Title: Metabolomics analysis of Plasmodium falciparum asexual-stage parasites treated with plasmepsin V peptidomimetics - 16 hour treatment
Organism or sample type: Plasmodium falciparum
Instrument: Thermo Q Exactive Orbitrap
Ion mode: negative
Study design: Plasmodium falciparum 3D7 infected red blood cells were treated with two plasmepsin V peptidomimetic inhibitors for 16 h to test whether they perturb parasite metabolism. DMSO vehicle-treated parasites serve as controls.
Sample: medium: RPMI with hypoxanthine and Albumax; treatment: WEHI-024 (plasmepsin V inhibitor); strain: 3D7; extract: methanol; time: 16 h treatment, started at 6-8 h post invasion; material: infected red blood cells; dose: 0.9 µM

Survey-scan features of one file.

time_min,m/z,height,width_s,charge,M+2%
21.70,199.910,6.6e4,59,-,-
21.70,252.892,5.8e4,65,-,-
21.72,232.896,1.4e5,75,-,-
21.72,282.870,9.9e4,59,-,-
21.72,208.916,5.6e4,67,-,-
21.73,290.868,1.0e5,49,-,-
21.73,266.873,8.5e4,36,-,-
21.73,291.870,5.4e4,31,-,-
21.75,299.858,1.2e5,45,-,-
21.75,382.818,6.4e4,61,-,-
21.77,249.884,2.1e5,52,-,-
21.80,238.908,2.4e5,68,-,-
21.96,318.858,3.0e5,12,-,-
21.97,370.970,1.1e5,22,1,15
21.99,487.306,1.2e5,15,1,33
21.99,189.073,6.2e4,15,-,-
22.01,267.008,8.9e4,19,-,-
22.03,279.019,1.6e5,20,-,-
22.03,304.998,1.2e5,19,1,-
22.03,398.825,7.3e4,14,-,-
22.03,485.050,5.3e4,14,-,-
22.04,271.023,1.4e5,19,1,-
22.04,319.130,8.7e4,10,1,-
22.04,393.098,6.2e4,11,1,-
22.08,408.929,1.2e5,11,1,5
22.09,146.921,8.1e4,12,-,-
22.09,158.925,7.9e4,16,-,-
22.09,118.942,7.3e4,15,-,-
22.11,260.873,8.8e4,12,-,-
22.13,294.849,1.1e5,12,-,-
22.13,276.837,7.6e4,13,-,-
22.32,266.873,6.1e4,23,-,-
22.33,299.858,7.0e4,21,-,-
22.40,282.870,6.9e4,19,-,-
22.61,384.986,8.6e4,19,-,-
22.61,354.992,5.3e4,18,-,-
22.63,293.035,1.3e5,17,1,-
22.64,514.328,1.7e5,17,1,7
22.64,487.306,1.1e5,14,1,29
22.64,319.014,1.0e5,18,-,-
22.64,281.023,9.1e4,18,-,-
22.66,285.038,1.2e5,17,1,-
22.70,264.952,1.1e5,175,-,-
22.83,94.993,5.9e4,36,-,-
22.88,94.981,1.5e5,254,-,-
22.94,267.872,5.9e4,64,-,-
23.06,232.896,9.9e4,69,-,-
23.09,292.869,8.0e4,71,-,-
23.11,96.970,1.7e5,201,-,-
23.23,168.961,1.2e5,235,-,-
23.25,226.895,1.8e5,106,-,-
23.43,299.858,8.8e4,68,-,-
23.43,94.993,7.5e4,41,-,-
23.47,266.872,8.3e4,67,-,-
23.55,282.870,6.4e4,68,-,-
23.59,249.884,1.5e5,69,-,-
24.00,195.086,1.4e5,30,-,-
24.02,514.327,8.0e4,26,1,-
24.04,271.082,7.1e4,29,-,-
24.05,309.030,6.7e4,33,-,-
24.07,131.083,2.7e5,25,1,-
24.07,347.216,1.1e5,19,1,-
24.07,441.121,8.3e4,20,-,-
24.09,303.030,1.8e5,31,1,-
24.10,385.163,1.5e5,19,1,-
24.10,295.034,1.2e5,31,1,-
24.10,347.020,5.9e4,29,-,-
24.12,94.993,7.5e4,43,-,-
24.12,96.960,5.5e4,160,-,-
24.38,94.993,7.6e4,8,-,-
24.64,94.993,7.6e4,22,-,-
24.86,94.993,7.5e4,67,-,-
25.32,267.872,5.3e4,171,-,-
25.99,134.961,1.2e5,419,-,-
25.99,94.993,6.1e4,51,-,-
26.30,290.867,1.5e5,167,-,-
26.63,238.908,3.3e5,171,-,-
26.68,338.839,7.1e4,133,-,-
26.70,221.898,6.6e4,127,-,-
26.78,266.872,1.4e5,154,-,-
26.78,208.929,6.6e4,177,-,-
26.80,258.882,6.1e4,115,-,-
26.84,229.888,3.4e5,164,-,-
26.84,288.866,5.3e4,106,-,-
26.85,222.930,1.0e5,173,-,-
26.89,349.831,6.4e4,108,-,-
26.90,291.869,6.8e4,134,-,-
26.99,299.858,1.7e5,129,-,-
27.01,208.916,6.9e4,81,-,-
27.04,249.884,2.8e5,127,-,-
27.06,241.895,5.6e4,103,-,-
27.09,382.817,7.9e4,79,1,-
27.09,199.910,6.2e4,48,-,-
27.11,188.954,5.2e4,31,-,-
27.13,282.870,1.7e5,21,1,11
27.13,332.843,1.1e5,33,1,-
27.15,232.896,2.7e5,17,-,-
27.15,352.840,7.1e4,12,-,-
27.16,302.866,1.6e5,11,-,-
27.18,322.862,1.7e5,15,-,-
27.18,294.878,5.2e4,9,2,-
27.20,252.892,2.4e5,11,-,-
27.20,335.852,1.2e5,10,-,-
27.20,355.849,8.4e4,10,-,-
27.20,244.904,7.7e4,11,2,-
27.20,385.826,6.1e4,11,-,-
27.21,305.875,1.6e5,10,-,-
27.21,202.919,1.5e5,13,-,-
27.21,296.884,1.2e5,13,-,-
27.23,285.878,2.1e5,10,1,7
27.23,388.834,1.5e5,11,-,-
27.23,362.854,9.2e4,12,-,-
27.25,235.905,3.3e5,12,1,-
27.25,358.857,1.2e5,9,1,-
27.25,428.827,7.6e4,12,-,-
27.25,196.936,6.7e4,18,-,-
27.25,408.830,6.5e4,7,1,40
27.25,441.817,5.3e4,10,1,-
27.27,338.861,1.7e5,9,1,-
27.27,306.897,1.6e5,19,-,-
27.27,494.799,7.2e4,10,-,-
27.28,255.901,2.9e5,14,-,-
27.30,262.907,3.2e5,19,1,-
27.30,308.883,2.6e5,12,-,-
27.30,411.839,1.0e5,8,-,-
27.30,391.843,8.6e4,9,-,-
27.30,517.803,5.4e4,10,1,-
27.32,341.869,2.1e5,13,1,9
27.32,361.865,1.9e5,11,-,-
27.32,464.821,6.9e4,11,1,-
27.32,497.807,6.2e4,10,-,-
27.33,333.884,6.0e4,12,-,-
27.35,500.815,2.5e5,11,1,-
27.35,238.913,1.8e5,14,-,-
27.35,447.833,1.4e5,9,-,-
27.37,311.892,2.8e5,11,-,-
27.37,364.874,2.3e5,11,1,-
27.37,397.860,2.1e5,10,-,-
27.37,434.844,2.0e5,15,-,-
27.37,417.856,1.8e5,9,-,-
27.37,258.909,1.5e5,12,-,-
27.37,450.842,1.4e5,10,1,-
27.37,414.847,1.3e5,10,1,-
27.37,467.829,1.0e5,9,1,-
27.37,606.780,1.0e5,10,1,-
27.37,520.811,7.1e4,9,1,-
27.37,503.824,7.0e4,10,-,-
27.37,470.837,6.4e4,9,-,-
27.37,368.871,6.2e4,15,-,-
27.37,553.797,6.1e4,9,-,-
27.39,523.820,5.4e4,7,-,-
27.40,94.981,1.8e5,29,-,-
27.44,146.966,5.7e4,4,-,-
27.46,136.052,5.3e4,8,-,-
27.47,294.179,1.6e5,21,1,-
27.49,106.041,5.7e4,6,-,-
27.49,109.041,5.4e4,7,-,-
27.50,236.105,5.5e4,20,-,-
27.55,436.845,6.6e4,26,-,-
27.57,370.872,6.7e4,14,-,-
27.57,264.909,5.3e4,14,-,-
27.62,116.929,1.3e5,47,-,-
27.62,431.868,7.0e4,11,-,-
27.62,908.709,5.8e4,20,-,-
27.63,824.728,3.0e5,13,1,-
27.63,718.763,1.4e5,16,-,-
27.63,559.815,6.5e4,7,-,-
27.63,568.833,6.2e4,18,-,-
27.63,1014.673,5.4e4,11,-,-
27.65,171.139,2.1e5,27,-,-
27.65,112.986,1.8e5,24,-,-
27.65,930.692,1.5e5,11,-,-
27.65,199.007,1.3e5,8,-,-
27.65,1036.654,7.7e4,5,-,-
27.65,170.997,7.2e4,5,-,-
27.65,579.814,7.0e4,8,-,-
27.65,389.876,7.0e4,9,-,-
27.65,336.897,6.0e4,8,-,-
27.65,802.744,5.7e4,9,-,-
27.66,185.155,1.1e5,12,-,-
27.66,257.176,7.9e4,8,-,-
27.66,215.165,6.5e4,10,-,-
27.66,183.139,6.3e4,8,-,-
27.66,269.212,5.7e4,12,-,-
27.66,738.759,5.7e4,6,-,-
27.66,314.900,5.3e4,16,-,-
27.68,533.253,2.2e5,12,1,-
27.68,167.058,7.7e4,9,-,-
27.68,665.780,7.2e4,8,-,-
27.68,145.979,5.9e4,11,-,-
27.70,373.885,8.1e4,11,-,-
27.70,312.011,6.6e4,9,-,-
27.70,532.257,6.3e4,14,-,-
27.70,695.509,5.6e4,8,-,-
27.70,120.972,5.6e4,9,-,-
27.70,229.181,5.2e4,5,-,-
27.71,250.036,1.2e5,10,-,-
27.71,225.203,1.2e5,7,-,-
27.71,96.988,1.0e5,8,-,-
27.71,107.987,6.0e4,6,-,-
